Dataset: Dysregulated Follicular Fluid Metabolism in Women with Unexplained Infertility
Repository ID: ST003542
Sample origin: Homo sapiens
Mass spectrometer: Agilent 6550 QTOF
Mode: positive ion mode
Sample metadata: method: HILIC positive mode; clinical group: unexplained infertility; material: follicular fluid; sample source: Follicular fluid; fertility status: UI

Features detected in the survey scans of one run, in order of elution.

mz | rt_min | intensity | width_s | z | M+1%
811.661 | 17.00 | 6.7e3 | 20 | - | -
551.319 | 17.00 | 4.3e3 | 74 | - | -
788.611 | 17.00 | 3.5e3 | 35 | - | -
271.099 | 17.00 | 2.3e3 | 27 | - | -
447.224 | 17.00 | 2.2e3 | 31 | - | -
477.251 | 17.00 | 2.2e3 | 28 | - | -
455.115 | 17.06 | 1.6e4 | 114 | 1 | 25
600.514 | 17.06 | 9.5e3 | 16 | - | -
787.661 | 17.06 | 8.4e3 | 24 | - | -
568.563 | 17.06 | 2.7e3 | 23 | - | -
270.959 | 17.06 | 2.5e3 | 24 | - | -
593.592 | 17.13 | 1.6e4 | 27 | 1 | 39
454.118 | 17.13 | 3.9e3 | 107 | - | -
801.677 | 17.13 | 3.2e3 | 34 | - | -
376.148 | 17.13 | 2.7e3 | 77 | - | -
348.191 | 17.13 | 2.3e3 | 189 | - | -
184.106 | 17.13 | 2.3e3 | 32 | - | -
590.325 | 17.13 | 2.0e3 | 24 | - | -
250.985 | 17.20 | 1.8e4 | 43 | - | -
815.690 | 17.20 | 1.3e4 | 31 | 1 | 41
226.178 | 17.20 | 9.3e3 | 53 | - | -
383.317 | 17.20 | 4.9e3 | 54 | - | -
278.044 | 17.20 | 4.9e3 | 175 | - | -
573.319 | 17.20 | 4.1e3 | 43 | - | -
339.193 | 17.20 | 4.0e3 | 136 | - | -
420.116 | 17.20 | 3.0e3 | 158 | - | -
339.159 | 17.20 | 2.9e3 | 47 | - | -
682.594 | 17.26 | 1.1e4 | 19 | 1 | 52
177.137 | 17.26 | 9.7e3 | 27 | - | -
305.112 | 17.26 | 8.9e3 | 61 | - | -
677.506 | 17.26 | 5.5e3 | 16 | - | -
243.181 | 17.26 | 5.4e3 | 39 | - | -
439.375 | 17.26 | 5.3e3 | 31 | - | -
392.122 | 17.26 | 4.1e3 | 39 | - | -
714.588 | 17.26 | 4.0e3 | 19 | - | -
589.294 | 17.26 | 3.6e3 | 32 | - | -
384.769 | 17.26 | 3.6e3 | 16 | - | -
485.354 | 17.26 | 3.2e3 | 19 | - | -
411.343 | 17.26 | 3.1e3 | 19 | - | -
376.186 | 17.26 | 3.0e3 | 354 | - | -
